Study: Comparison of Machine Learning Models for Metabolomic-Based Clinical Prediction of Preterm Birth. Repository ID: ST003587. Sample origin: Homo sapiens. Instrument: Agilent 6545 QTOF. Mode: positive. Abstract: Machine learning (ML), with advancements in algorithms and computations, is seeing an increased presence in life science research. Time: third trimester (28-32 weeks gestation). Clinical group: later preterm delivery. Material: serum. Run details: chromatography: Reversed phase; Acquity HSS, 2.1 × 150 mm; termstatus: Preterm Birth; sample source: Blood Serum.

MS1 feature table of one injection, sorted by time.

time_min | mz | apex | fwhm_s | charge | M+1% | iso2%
9.65 | 578.393 | 4.3e2 | 10 | - | - | -
9.65 | 291.193 | 2.9e2 | 3 | - | - | -
9.66 | 439.276 | 1.1e3 | 12 | 2 | 44 | -
9.66 | 291.231 | 9.3e2 | 4 | - | - | -
9.66 | 75.945 | 3.1e2 | 6 | - | - | -
9.67 | 577.391 | 1.6e3 | 10 | - | - | -
9.67 | 605.386 | 3.3e2 | 5 | - | - | -
9.67 | 524.273 | 3.3e2 | 3 | - | - | -
9.67 | 502.292 | 1.2e3 | 3 | - | - | -
9.67 | 526.302 | 6.1e2 | 7 | - | - | -
9.67 | 458.812 | 4.2e2 | 9 | - | - | -
9.67 | 90.976 | 3.5e2 | 14 | - | - | -
9.69 | 186.981 | 2.9e2 | 6 | - | - | -
9.69 | 347.218 | 5.0e2 | 7 | - | - | -
9.69 | 293.149 | 3.6e2 | 2 | - | - | -
9.69 | 578.363 | 3.5e2 | 10 | - | - | -
9.70 | 436.799 | 4.0e2 | 11 | - | - | -
9.71 | 568.338 | 9.0e2 | 5 | 1 | 41 | -
9.71 | 105.953 | 2.8e2 | 8 | - | - | -
9.71 | 200.201 | 7.6e2 | 4 | - | - | -
9.72 | 604.290 | 8.5e2 | 5 | - | - | -
9.72 | 590.320 | 4.2e2 | 3 | - | - | -
9.72 | 547.297 | 2.8e2 | 2 | - | - | -
9.72 | 539.312 | 1.1e3 | 4 | 2 | 59 | -
9.72 | 287.633 | 1.0e3 | 5 | - | - | -
9.72 | 619.256 | 4.7e2 | 5 | - | - | -
9.73 | 140.068 | 1.6e3 | 5 | - | - | -
9.73 | 288.633 | 1.5e3 | 5 | 2 | 40 | -
9.73 | 610.307 | 8.2e2 | 4 | - | - | -
9.73 | 627.297 | 8.1e2 | 3 | - | - | -
9.73 | 289.632 | 6.7e2 | 5 | - | - | -
9.73 | 600.279 | 3.8e2 | 3 | - | - | -
9.74 | 299.218 | 5.5e2 | 6 | - | - | -
9.74 | 621.279 | 4.0e2 | 2 | - | - | -
9.74 | 287.131 | 9.8e2 | 6 | - | - | -
9.74 | 347.181 | 4.5e2 | 3 | - | - | -
9.74 | 811.537 | 3.7e2 | 9 | - | - | -
9.74 | 271.658 | 3.1e2 | 3 | - | - | -
9.75 | 417.263 | 9.7e2 | 15 | - | - | -
9.75 | 551.311 | 4.0e2 | 3 | - | - | -
9.75 | 453.245 | 1.7e3 | 4 | 1 | 19 | -
9.76 | 414.786 | 3.8e2 | 8 | - | - | -
9.76 | 414.326 | 3.2e2 | 4 | - | - | -
9.76 | 300.633 | 3.2e2 | 3 | - | - | -
9.77 | 292.149 | 5.9e2 | 5 | - | - | -
9.78 | 219.196 | 6.6e2 | 4 | - | - | -
9.79 | 326.377 | 1.3e3 | 5 | 1 | 22 | -
9.79 | 327.214 | 3.9e2 | 4 | - | - | -
9.79 | 273.109 | 1.6e3 | 4 | 1 | 19 | -
9.79 | 307.166 | 1.1e3 | 4 | - | - | -
9.79 | 377.172 | 3.2e2 | 4 | - | - | -
9.80 | 533.365 | 1.3e3 | 10 | 1 | 31 | -
9.80 | 291.193 | 6.4e2 | 8 | - | - | -
9.80 | 319.224 | 5.6e2 | 13 | - | - | -
9.80 | 417.765 | 5.6e2 | 13 | - | - | -
9.80 | 325.176 | 3.1e2 | 3 | - | - | -
9.80 | 556.349 | 4.9e2 | 13 | - | - | -
9.81 | 247.166 | 3.2e2 | 8 | - | - | -
9.82 | 768.513 | 3.4e2 | 3 | - | - | -
9.82 | 352.199 | 3.0e2 | 2 | - | - | -
9.82 | 395.752 | 4.5e2 | 11 | - | - | -
9.82 | 556.852 | 3.0e2 | 7 | - | - | -
9.83 | 347.161 | 1.1e3 | 12 | - | - | -
9.83 | 314.341 | 3.9e2 | 9 | - | - | -
9.83 | 347.181 | 3.3e2 | 4 | - | - | -
9.83 | 279.195 | 1.0e3 | 4 | - | - | -
9.83 | 531.858 | 3.7e2 | 8 | - | - | -
9.85 | 767.510 | 7.6e2 | 9 | - | - | -
9.85 | 395.250 | 1.2e3 | 10 | - | - | -
9.85 | 534.337 | 7.0e2 | 11 | - | - | -
9.85 | 263.199 | 3.9e2 | 4 | - | - | -
9.86 | 75.945 | 2.7e2 | 3 | - | - | -
9.87 | 737.500 | 7.0e2 | 8 | 1 | 41 | -
9.87 | 534.838 | 3.4e2 | 12 | - | - | -
9.87 | 90.976 | 3.1e2 | 9 | - | - | -
9.91 | 91.008 | 9.0e2 | 182 | - | - | -
9.91 | 512.323 | 8.8e2 | 11 | 2 | 69 | -
9.91 | 497.342 | 8.5e2 | 5 | - | - | -
9.91 | 509.846 | 5.1e2 | 12 | - | - | -
9.91 | 339.192 | 2.9e2 | 2 | - | - | -
9.91 | 518.321 | 1.3e3 | 5 | 1 | 27 | -
9.91 | 267.647 | 1.2e3 | 4 | 2 | 34 | -
9.92 | 115.964 | 1.6e3 | 216 | - | - | -
9.92 | 373.236 | 3.5e2 | 7 | - | - | -
9.93 | 201.976 | 3.1e2 | 11 | - | - | -
9.94 | 723.485 | 8.9e2 | 12 | 1 | 48 | -
9.94 | 321.239 | 2.8e2 | 5 | - | - | -
9.95 | 435.134 | 3.0e2 | 2 | - | - | -
9.96 | 274.180 | 1.2e3 | 4 | - | - | -
9.96 | 315.195 | 8.4e2 | 4 | - | - | -
9.96 | 197.594 | 7.1e2 | 4 | - | - | -
9.96 | 218.106 | 6.9e2 | 4 | - | - | -
9.96 | 400.125 | 6.9e2 | 3 | - | - | -
9.96 | 368.218 | 3.7e2 | 3 | - | - | -
9.96 | 489.338 | 9.5e2 | 8 | 1 | 29 | -
9.96 | 117.959 | 5.9e2 | 178 | - | - | -
9.96 | 332.138 | 5.8e2 | 3 | - | - | -
9.96 | 349.168 | 4.6e2 | 2 | - | - | -
9.96 | 165.054 | 3.4e2 | 3 | - | - | -
9.97 | 194.593 | 1.4e3 | 4 | - | - | -
